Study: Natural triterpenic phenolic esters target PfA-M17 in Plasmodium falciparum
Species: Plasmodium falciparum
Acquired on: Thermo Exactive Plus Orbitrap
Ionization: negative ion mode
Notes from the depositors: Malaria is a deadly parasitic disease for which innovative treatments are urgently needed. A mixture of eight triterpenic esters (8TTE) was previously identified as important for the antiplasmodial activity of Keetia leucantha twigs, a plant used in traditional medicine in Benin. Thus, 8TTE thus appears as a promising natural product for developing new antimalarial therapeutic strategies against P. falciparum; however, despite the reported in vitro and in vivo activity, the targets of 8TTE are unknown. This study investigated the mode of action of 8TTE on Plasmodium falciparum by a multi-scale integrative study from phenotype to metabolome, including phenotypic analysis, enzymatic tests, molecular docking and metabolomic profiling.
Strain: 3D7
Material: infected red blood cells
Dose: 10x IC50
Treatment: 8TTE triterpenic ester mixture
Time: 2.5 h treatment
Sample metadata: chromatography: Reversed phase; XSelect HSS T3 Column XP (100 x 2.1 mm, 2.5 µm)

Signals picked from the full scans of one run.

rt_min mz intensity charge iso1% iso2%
4.17 119.016 5.6e5 - - -
4.18 287.048 2.0e6 1 9 2
4.18 88.040 1.6e6 1 4 -
4.19 292.059 1.4e6 1 5 2
4.19 115.003 1.1e6 - - -
4.20 229.081 8.2e5 1 10 2
4.21 219.042 5.9e5 1 3 -
4.22 87.045 3.0e6 - - -
4.22 116.928 8.0e5 - - -
4.22 119.016 4.4e5 - - -
4.23 214.032 1.7e6 - - -
4.24 132.027 6.6e5 - - -
4.29 87.044 3.2e6 - - -
4.32 137.040 2.1e6 - - -
4.39 87.044 3.2e6 - - -
4.40 137.040 8.1e5 - - -
4.43 87.044 3.3e6 - - -
4.43 223.019 6.8e5 - - -
4.43 246.072 6.0e5 1 9 2
4.45 146.045 7.1e5 - - -
4.46 87.044 3.3e6 - - -
4.49 155.001 8.2e5 - - -
4.50 87.044 3.2e6 - - -
4.51 132.029 2.5e6 - - -
4.53 87.044 3.4e6 - - -
4.53 217.002 2.2e6 - - -
4.53 223.019 7.8e5 - - -
4.53 201.024 6.3e5 - - -
4.55 146.045 5.5e5 - - -
4.58 87.044 3.3e6 - - -
4.58 223.019 8.3e5 - - -
4.61 116.928 6.8e5 - - -
4.66 96.969 4.6e5 - - -
4.68 87.044 3.4e6 - - -
4.72 87.044 3.3e6 - - -
4.72 155.001 8.1e5 - - -
4.72 116.928 6.3e5 - - -
4.74 87.044 3.3e6 - - -
4.74 155.001 9.0e5 - - -
4.74 116.928 6.6e5 - - -
4.74 96.969 5.0e5 - - -
4.80 87.044 3.5e6 - - -
4.82 96.969 4.7e5 - - -
4.83 155.001 8.3e5 - - -
4.85 233.077 4.9e5 1 8 -
4.88 87.045 3.3e6 - - -
4.90 116.928 6.5e5 - - -
4.90 96.969 4.6e5 - - -
4.94 217.002 2.3e6 - - -
4.96 87.044 3.5e6 - - -
4.97 155.001 8.5e5 - - -
5.02 116.928 6.2e5 - - -
5.04 217.002 2.7e6 - - -
5.04 333.057 3.8e5 1 9 2
5.13 201.024 7.2e5 - - -
5.14 116.928 5.6e5 - - -
5.16 258.037 5.8e5 1 7 2
5.16 272.087 5.3e5 1 11 -
5.21 290.098 4.9e5 1 12 -
5.23 116.928 5.4e5 - - -
5.37 158.118 4.5e5 - - -
5.37 299.004 4.1e5 - - -
5.44 116.928 5.4e5 - - -
5.45 223.019 8.2e5 - - -
5.52 116.928 5.4e5 - - -
5.55 116.928 5.5e5 - - -
5.59 267.071 4.2e5 1 10 -
5.61 314.977 4.2e5 - - -
5.67 116.928 5.4e5 - - -
5.78 426.082 5.2e5 1 13 9
5.78 447.060 4.6e5 1 14 7
5.81 425.078 3.7e6 - - -
5.81 196.053 5.2e5 1 3 -
5.82 277.052 4.8e5 - - -
5.83 208.911 3.9e5 - - -
5.86 155.001 7.0e5 - - -
5.89 116.928 5.2e5 - - -
5.95 232.974 3.8e6 - - -
5.95 249.977 1.1e6 1 7 -
5.96 164.071 2.4e6 - - -
6.06 246.073 1.4e6 1 13 1
6.06 179.055 1.0e6 1 7 -
6.11 135.029 5.5e5 1 4 -
6.14 87.045 2.9e6 - - -
6.16 87.044 3.1e6 - - -
6.19 87.044 2.8e6 - - -
6.20 116.928 4.1e5 - - -
6.21 247.092 7.9e5 1 11 2
6.22 87.045 2.8e6 - - -
6.25 141.016 3.9e6 - - -
6.25 87.044 3.2e6 - - -
6.26 267.072 6.8e5 1 10 -
6.27 155.001 8.6e5 - - -
6.30 217.002 1.8e6 - - -
6.36 87.045 3.1e6 - - -
6.36 158.118 5.6e5 - - -
6.39 141.016 3.6e6 - - -
6.40 87.045 3.0e6 - - -
6.43 141.016 3.7e6 - - -
6.43 217.002 1.8e6 - - -
6.43 547.118 8.9e5 1 15 3
6.44 87.044 3.2e6 - - -
6.49 269.074 5.2e5 1 10 -
6.50 176.055 4.0e5 1 6 -
6.51 141.016 3.6e6 - - -
6.56 141.016 3.8e6 - - -
6.56 304.113 1.5e6 1 12 1
6.58 87.044 3.3e6 - - -
6.60 141.016 3.9e6 - - -
6.61 245.042 5.5e5 1 8 -
6.64 87.044 3.1e6 - - -
6.64 211.000 1.2e6 1 5 2
6.65 141.016 4.1e6 - - -
6.68 87.044 3.3e6 - - -
6.76 87.044 3.3e6 - - -
6.80 206.084 1.7e6 1 9 5
6.85 87.044 3.6e6 - - -
6.87 87.045 3.2e6 - - -
6.92 158.118 1.2e6 - - -
6.94 158.118 1.1e6 1 10 -
6.96 247.092 1.1e6 1 10 -
6.96 274.201 6.2e5 1 15 -
6.97 285.253 4.3e5 1 16 -
7.01 87.044 3.8e6 - - -
7.01 383.112 1.4e6 1 15 4
7.03 304.113 6.6e5 1 12 -
7.03 467.032 6.0e5 1 12 3
7.04 202.144 1.3e6 1 10 -
7.07 96.969 6.2e5 - - -
7.09 304.228 5.1e5 1 15 -
7.09 286.164 4.2e5 1 14 -
7.10 197.807 1.5e6 - - -
7.10 195.810 1.1e6 - - -
7.10 280.184 7.3e5 1 10 31
7.10 199.804 6.6e5 - - -
7.10 162.838 4.7e5 - - -
7.10 160.841 4.7e5 - - -
7.10 262.120 4.6e5 1 11 30
7.10 229.191 4.3e5 1 13 -
7.10 269.186 4.1e5 1 16 -
7.11 188.128 1.0e6 1 10 -
7.11 265.167 6.0e5 1 18 34
7.11 250.156 4.6e5 1 15 34
7.12 154.927 1.1e6 - - -
7.12 172.133 9.1e5 1 10 -
7.12 216.091 4.2e5 - - -
7.12 156.924 3.8e5 - - -
7.12 264.172 3.8e5 1 17 28
7.13 178.972 1.4e6 1 2 -
7.13 216.927 1.4e6 - - -
7.13 200.097 5.7e5 - - -
7.13 174.946 4.2e5 - - -
7.14 140.976 1.4e6 - - -
7.14 314.904 1.4e6 - - -
7.14 412.880 1.4e6 - - -
7.14 98.973 8.0e5 - - -
7.15 510.856 6.6e5 - - -
7.15 196.893 6.5e5 - - -
7.15 178.939 5.6e5 - - -
7.15 608.833 4.4e5 - - -
7.16 156.990 1.4e6 - - -
7.16 200.096 7.2e5 1 11 -
7.18 140.976 2.3e6 - - -
7.18 122.965 5.5e5 - - -
7.19 139.979 4.5e5 - - -
7.20 140.976 2.6e6 - - -
7.21 158.924 1.5e6 - - -
7.21 195.949 1.5e6 - - -
7.21 194.558 5.6e5 - - -
7.21 537.736 4.4e5 - - -
7.22 782.803 7.5e5 - - -
7.23 684.827 3.1e6 - - -
7.25 119.034 7.1e5 - - -
7.26 214.112 3.9e5 - - -
7.27 98.973 2.5e6 - - -
7.28 178.939 6.9e5 - - -
7.29 265.167 4.4e5 1 17 35
7.31 197.807 3.9e6 1 2 50
7.31 201.801 4.3e5 - - -
7.31 195.810 2.9e6 1 3 -
7.31 134.894 1.8e6 - - -
7.31 141.016 6.0e5 - - -
7.31 136.891 5.1e5 - - -
7.32 314.904 5.3e5 - - -
7.35 154.927 8.5e5 - - -
7.35 216.927 5.1e5 - - -
7.36 87.044 3.2e6 - - -
7.37 141.016 6.1e5 - - -
7.38 259.021 3.8e6 1 6 2
7.38 356.997 1.0e6 1 7 3
7.38 304.113 5.2e5 1 13 -
7.38 134.894 4.9e5 - - -
7.39 92.927 3.9e5 - - -
7.43 132.946 3.7e6 - - -
7.44 177.039 4.9e5 - - -
7.44 92.927 4.8e5 - - -
7.46 87.044 3.5e6 - - -
7.48 92.927 5.0e5 - - -
7.52 87.044 3.6e6 - - -
7.52 146.045 1.8e6 1 7 1
